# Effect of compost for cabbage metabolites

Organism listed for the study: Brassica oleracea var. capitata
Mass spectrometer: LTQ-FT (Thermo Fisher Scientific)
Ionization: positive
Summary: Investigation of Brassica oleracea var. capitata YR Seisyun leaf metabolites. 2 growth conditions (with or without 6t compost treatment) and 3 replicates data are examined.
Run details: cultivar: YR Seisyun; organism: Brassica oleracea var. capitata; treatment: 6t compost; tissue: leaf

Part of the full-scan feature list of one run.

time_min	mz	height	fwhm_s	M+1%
16.07	199.029	7.8e3	45	-
16.07	811.440	7.3e3	37	-
16.10	381.035	2.4e4	23	-
16.10	249.206	1.6e4	23	-
16.10	392.144	1.5e4	11	-
16.10	392.138	1.4e4	12	-
16.10	189.015	1.1e4	68	-
16.10	342.096	7.5e3	8	-
16.13	324.093	3.4e4	10	-
16.13	439.087	2.9e4	14	-
16.13	456.113	2.6e4	10	-
16.16	117.590	9.3e3	29	-
16.24	236.182	1.6e4	81	-
16.24	610.273	1.5e4	73	-
16.24	377.032	1.1e4	60	-
16.28	342.176	4.9e4	11	-
16.28	810.373	3.9e4	402	-
16.28	611.287	3.6e4	261	-
16.28	382.029	1.6e4	27	-
16.31	298.097	4.8e4	6	-
16.31	249.206	1.6e4	21	-
16.31	1140.653	1.1e4	21	-
16.31	405.447	8.6e3	21	-
16.34	495.113	1.4e4	30	-
16.34	236.180	1.1e4	31	-
16.38	640.285	8.2e3	23	-
16.41	294.263	1.3e4	60	-
16.41	189.018	9.7e3	48	-
16.46	372.126	1.6e4	17	-
16.49	380.028	2.4e4	237	-
16.49	224.185	1.9e4	14	-
16.49	448.181	1.8e4	8	-
16.49	448.188	1.5e4	10	-
16.49	405.201	7.5e3	9	-
16.52	177.549	1.6e4	14	-
16.52	493.117	1.2e4	31	-
16.52	189.016	8.5e3	24	-
16.52	1102.620	7.7e3	23	-
16.55	381.035	2.5e4	31	-
16.58	177.551	2.1e4	12	-
16.61	963.375	3.7e4	14	52
16.61	987.461	3.2e4	14	91
16.61	177.549	2.0e4	10	-
16.61	709.197	1.7e4	10	-
16.61	177.551	1.6e4	9	-
16.61	496.053	1.0e4	12	-
16.61	177.553	8.7e3	7	-
16.61	377.046	8.7e3	20	-
16.61	294.263	8.7e3	25	-
16.64	382.029	1.7e4	19	-
16.64	391.284	1.1e4	87	-
16.69	249.206	1.4e4	16	-
16.72	266.232	4.0e4	39	-
16.72	405.459	7.8e3	41	-
16.75	1125.683	1.2e4	26	-
16.75	198.185	1.0e4	18	-
16.75	195.087	8.9e3	19	-
16.79	811.919	3.3e4	62	-
16.79	470.356	2.3e4	22	-
16.79	1140.656	1.1e4	25	-
16.82	469.353	4.4e4	24	-
16.82	1146.753	2.3e4	19	62
16.82	224.185	1.6e4	20	-
16.82	493.117	1.2e4	21	-
16.85	551.351	2.4e4	22	-
16.90	810.874	3.2e4	404	-
16.90	811.401	1.9e4	31	-
16.94	1123.676	4.5e4	26	75
16.94	541.281	1.9e4	56	-
16.94	304.636	1.2e4	24	-
16.97	224.186	1.2e4	12	-
16.97	195.087	8.1e3	11	-
17.00	294.264	9.8e3	14	-
17.03	309.997	1.1e4	79	-
17.03	559.362	8.4e3	19	-
17.03	117.589	8.2e3	103	-
17.06	468.090	4.4e4	5	-
17.06	246.119	3.3e4	10	-
17.09	246.121	4.1e4	10	-
17.09	857.229	3.4e4	8	-
17.09	857.201	3.3e4	8	-
17.09	102.549	1.7e4	8	-
17.09	326.575	1.1e4	8	-
17.09	233.042	1.1e4	16	-
17.09	189.018	9.9e3	33	-
17.14	326.572	2.1e4	10	-
17.14	555.053	1.8e4	20	-
17.14	326.580	1.8e4	10	-
17.14	483.135	1.1e4	18	-
17.17	249.206	3.4e4	10	-
17.17	391.284	1.1e4	12	-
17.20	498.169	4.3e4	8	-
17.20	1185.276	4.2e4	7	-
17.20	466.107	4.1e4	14	-
17.20	184.556	3.4e4	9	-
17.20	184.553	3.4e4	14	-
17.20	914.103	3.4e4	12	39
17.20	1282.261	3.3e4	9	-
17.20	914.134	2.8e4	16	-
17.20	1362.217	2.6e4	8	-
17.20	1379.241	2.5e4	9	-
17.20	834.155	2.4e4	11	39
17.20	408.575	2.3e4	9	-
17.20	233.051	1.6e4	14	-
17.20	324.207	1.5e4	36	-
17.20	408.579	1.3e4	9	-
17.20	184.558	1.1e4	9	-
17.20	142.097	9.5e3	26	-
17.23	817.193	3.9e4	11	40
17.23	184.553	3.8e4	14	-
17.23	834.182	3.0e4	9	36
17.23	184.556	2.9e4	12	-
17.23	233.048	2.7e4	17	-
17.23	931.129	2.1e4	14	-
17.23	1101.619	2.0e4	18	60
17.23	233.046	1.8e4	18	-
17.23	1495.772	1.7e4	35	-
17.23	467.105	1.7e4	14	-
17.23	198.185	1.4e4	33	-
17.23	449.076	1.4e4	12	-
17.23	897.077	1.2e4	9	-
17.23	408.596	9.4e3	8	-
17.26	544.014	4.2e4	20	-
17.26	948.209	3.1e4	14	-
17.26	233.044	2.4e4	16	-
17.29	1034.445	3.1e4	20	101
17.29	1074.367	1.8e4	19	71
17.29	690.299	1.2e4	16	-
17.32	380.038	1.0e4	45	-
17.41	540.946	3.2e4	44	-
17.41	224.185	1.2e4	9	-
17.47	379.029	1.0e4	231	-
17.51	469.353	4.3e4	32	-
17.51	811.918	2.9e4	60	-
17.51	381.035	2.5e4	37	-
17.51	382.029	1.9e4	54	-
17.51	198.185	1.1e4	19	-
17.54	811.902	8.9e3	33	-
17.54	1121.730	8.6e3	15	-
17.59	224.185	1.2e4	17	-
17.59	304.645	7.7e3	34	-
17.63	811.401	1.9e4	35	-
17.63	540.604	7.6e3	24	-
17.66	266.233	3.5e4	17	-
17.66	1125.683	1.3e4	76	-
17.69	434.201	3.4e4	8	-
17.69	294.263	1.1e4	24	-
17.72	876.258	2.2e4	10	-
17.72	541.281	1.6e4	53	-
17.75	818.913	1.6e4	40	-
17.75	189.018	1.1e4	39	-
17.75	266.228	8.1e3	74	-
17.79	224.185	1.8e4	33	-
17.79	607.264	1.1e4	33	-
17.84	1146.752	2.6e4	35	-
17.84	188.019	1.6e4	15	-
17.84	198.185	1.2e4	40	-
17.88	378.039	3.8e4	79	-
17.88	612.289	8.7e3	29	-
17.91	610.274	1.9e4	42	-
17.91	1495.772	1.6e4	114	-
17.91	531.170	1.4e4	11	-
17.91	810.453	8.1e3	120	-
17.95	381.035	2.3e4	18	-
17.95	188.016	1.5e4	98	-
17.95	1119.649	1.1e4	53	-
17.98	1147.756	2.2e4	29	-
17.98	249.206	1.3e4	16	-
17.98	1140.654	1.0e4	29	-
18.02	470.356	2.1e4	78	-
18.02	195.088	9.3e3	39	-
18.07	308.000	1.2e4	72	-
18.07	223.525	8.3e3	24	-
18.11	382.029	1.9e4	25	-
18.11	1148.757	1.0e4	25	-
18.14	117.590	9.7e3	32	-
18.17	266.232	4.5e4	59	-
18.17	344.134	9.3e3	11	-
18.21	404.155	4.5e4	9	-
18.21	386.047	2.8e4	6	-
18.21	386.041	2.4e4	9	-
18.21	381.035	2.3e4	25	-
18.21	304.645	7.4e3	55	-
18.28	356.133	3.9e4	7	-
18.28	406.164	2.0e4	11	-
18.28	224.185	1.7e4	10	-
18.28	189.015	1.1e4	71	-
18.32	947.380	1.8e4	7	-
18.32	641.270	1.7e4	38	-
18.32	294.263	1.1e4	14	-
18.32	812.418	9.5e3	57	-
18.32	142.097	8.6e3	16	-
18.35	356.134	4.2e4	5	-
18.35	339.111	2.5e4	10	-
18.35	355.094	1.1e4	15	-
18.35	224.011	7.9e3	28	-
18.38	355.099	1.8e4	18	-
18.38	249.206	1.5e4	41	-
18.38	493.117	1.5e4	22	-
18.40	380.038	9.7e3	15	-
18.43	495.114	1.5e4	35	-
18.43	189.018	1.1e4	72	-
18.46	610.273	1.4e4	10	-
18.46	294.264	1.4e4	23	-
18.46	236.185	7.8e3	17	-
18.51	876.258	3.4e4	8	-
18.51	406.164	2.6e4	12	-
18.51	1139.649	1.4e4	21	-
18.51	811.879	8.7e3	43	-
18.51	267.236	7.6e3	64	-
18.54	324.207	1.0e4	39	-
18.57	224.185	2.0e4	16	-
18.60	381.035	2.4e4	16	-
18.64	189.018	1.0e4	48	-
18.67	399.127	3.0e4	13	-
18.67	574.024	1.6e4	11	-
18.67	195.087	9.6e3	15	-
18.70	1087.352	4.1e4	11	55
18.70	991.203	3.4e4	9	-
18.70	1049.450	2.1e4	9	104
18.70	382.029	1.9e4	35	-
18.70	479.063	1.2e4	9	-
18.70	1118.764	1.0e4	166	-
18.70	223.527	8.1e3	26	-
18.75	496.098	4.6e4	11	-
18.75	223.529	8.5e3	13	-
18.79	1101.735	7.3e3	20	-
18.82	249.206	1.4e4	26	-
18.82	198.185	1.0e4	14	-
18.82	559.362	8.6e3	101	-
18.85	189.015	1.1e4	45	-
18.94	382.029	1.8e4	17	-
18.94	369.114	1.8e4	15	-
18.94	369.109	1.7e4	15	-
18.94	457.114	1.2e4	9	-
18.94	117.590	9.3e3	31	-
18.94	405.209	7.9e3	107	-
18.97	610.273	1.6e4	20	-
18.97	324.207	1.1e4	21	-
19.00	487.192	4.4e4	8	-
19.00	294.263	1.1e4	17	-
19.04	470.356	2.3e4	54	-
19.04	328.085	2.3e4	8	-
19.04	1140.652	1.4e4	8	-
19.04	610.296	1.2e4	31	-
19.07	358.095	3.2e4	9	-
19.07	332.164	9.9e3	7	-
19.07	267.236	9.1e3	31	-
19.10	188.016	1.6e4	37	-
19.15	382.029	2.0e4	46	-
19.15	224.185	1.7e4	24	-
19.15	610.304	9.1e3	30	-
19.19	551.351	2.2e4	46	-
19.22	381.035	2.8e4	30	-
19.22	432.280	2.2e4	10	-
19.22	380.036	1.4e4	41	-
19.22	309.997	1.2e4	39	-
19.22	189.019	1.0e4	13	-
19.25	294.264	1.7e4	28	-
19.28	304.645	8.3e3	43	-
19.32	387.128	3.6e4	11	-
19.32	773.249	2.9e4	9	-
19.32	1003.475	2.5e4	9	124
19.32	409.110	1.2e4	11	-
19.32	223.525	9.6e3	30	-
19.37	995.401	3.3e4	13	46
19.37	790.237	2.2e4	9	-
19.37	198.185	1.2e4	32	-
19.40	374.144	2.5e4	11	-
19.40	404.162	1.8e4	15	-
19.40	117.590	9.5e3	34	-
19.40	189.018	9.4e3	41	-
19.40	195.087	8.8e3	48	-
19.43	404.227	3.4e4	6	-
19.43	188.019	1.4e4	39	-
19.46	387.198	4.0e4	10	-
19.46	387.191	3.5e4	8	-
19.46	515.223	2.2e4	13	-
19.46	609.233	7.6e3	61	-
19.50	611.213	7.9e3	22	-
19.53	378.039	4.0e4	139	-
19.53	1123.597	8.4e3	32	-
19.53	188.021	7.9e3	18	-
19.53	1102.740	7.3e3	11	-
19.58	904.307	1.8e4	7	-
19.58	369.108	1.5e4	13	-
19.58	369.102	1.5e4	11	-
19.62	266.232	4.4e4	96	-
19.62	381.035	2.6e4	24	-
19.62	249.206	1.5e4	52	-
19.62	640.285	8.4e3	15	-
19.65	117.590	7.9e3	32	-
19.65	1101.760	7.3e3	37	-
19.72	188.019	1.7e4	49	-
19.72	1121.730	1.2e4	101	-
19.75	387.128	2.7e4	9	-
19.75	476.306	1.6e4	7	-
19.75	610.295	1.2e4	24	-
19.75	1102.623	9.8e3	99	-
19.75	304.646	7.6e3	29	-
19.80	818.913	2.1e4	46	-
19.80	308.000	1.3e4	72	-
19.83	488.177	1.4e4	10	-
19.86	382.029	1.8e4	15	-
19.86	607.264	1.1e4	60	-
19.89	556.105	2.5e4	12	-
19.89	189.018	1.1e4	20	-
19.89	811.878	9.2e3	152	-
19.93	469.348	9.5e3	26	-
19.93	294.264	9.5e3	33	-
19.96	551.853	1.8e4	13	-
19.96	309.997	1.3e4	65	-
19.96	189.017	8.5e3	37	-
19.96	143.118	8.2e3	38	-
19.99	610.273	2.0e4	126	-
20.04	381.035	2.3e4	17	-
20.04	224.185	1.8e4	51	-
20.04	198.185	1.4e4	24	-
20.07	308.000	9.2e3	23	-
20.07	405.209	8.2e3	111	-
20.11	539.626	1.1e4	17	-
20.11	189.018	1.1e4	40	-
20.11	811.901	8.7e3	25	-
20.11	811.440	7.6e3	33	-
20.14	117.590	8.8e3	44	-
20.14	269.810	8.7e3	17	-
20.17	387.128	1.9e4	9	-
20.20	382.029	2.3e4	21	-
20.20	610.305	7.9e3	40	-
20.25	224.185	1.6e4	11	-
20.25	142.097	1.0e4	31	-
20.25	188.021	8.6e3	36	-
20.29	495.113	1.8e4	25	-
20.29	249.206	1.5e4	15	-
20.29	812.419	1.3e4	55	-
20.29	235.173	7.5e3	60	-
20.29	405.460	7.4e3	45	-
20.38	269.812	1.1e4	18	-
20.42	235.176	4.8e4	22	-
20.42	493.116	1.4e4	42	-
20.42	195.087	1.1e4	46	-
20.42	294.263	1.1e4	33	-
20.42	324.207	8.6e3	17	-
20.42	810.954	8.4e3	288	-
20.42	469.348	7.7e3	48	-
20.47	455.106	2.8e4	7	-
20.47	198.185	1.4e4	27	-
20.47	772.250	1.3e4	11	-
20.47	612.289	1.1e4	51	-
20.47	142.097	9.9e3	29	-
20.50	251.083	3.9e4	11	-
20.50	251.080	2.0e4	9	-
20.50	249.206	1.8e4	9	-
20.50	308.000	1.3e4	34	-
20.50	455.094	8.6e3	10	-
20.53	496.105	4.0e4	10	-
20.56	626.277	7.7e3	15	-
20.60	266.232	4.3e4	36	-
20.60	470.356	2.9e4	80	-
20.60	224.185	1.8e4	13	-
20.60	611.264	7.9e3	62	-
20.68	381.035	2.5e4	12	-
20.68	610.305	8.0e3	34	-
20.71	539.618	1.3e4	12	-
20.71	198.185	1.2e4	21	-
20.74	143.118	7.6e3	12	-
20.77	359.750	1.2e4	12	-
20.84	540.946	4.0e4	129	-
20.84	382.029	1.9e4	14	-
20.84	142.097	8.9e3	9	-
20.87	224.185	1.7e4	49	-
20.92	405.196	1.2e4	148	-
20.98	437.144	3.1e4	10	-
20.98	493.117	1.8e4	38	-
20.98	308.106	7.5e3	8	-
21.01	308.113	4.3e4	8	-
21.01	381.035	2.5e4	19	-
21.01	495.114	2.0e4	43	-
21.04	308.000	1.4e4	59	-
21.08	202.089	2.1e4	7	-
21.08	839.242	2.1e4	13	-
21.08	294.263	1.2e4	29	-
21.08	834.908	9.8e3	27	-
21.11	811.919	3.4e4	237	-
21.11	249.206	1.7e4	18	-
21.16	369.118	2.6e4	9	-
21.16	377.032	1.3e4	96	-
21.16	202.087	8.2e3	9	-
21.16	223.535	7.7e3	17	-
21.19	304.641	1.6e4	252	-
21.19	188.021	9.5e3	36	-
21.22	188.019	1.6e4	81	-
21.22	223.532	9.7e3	67	-
21.22	304.646	8.7e3	72	-
21.29	737.228	3.5e4	8	-
21.32	249.206	1.5e4	11	-
21.32	309.997	1.2e4	36	-
21.35	189.019	8.7e3	25	-
21.40	381.035	2.6e4	23	-
21.40	405.201	9.1e3	234	-
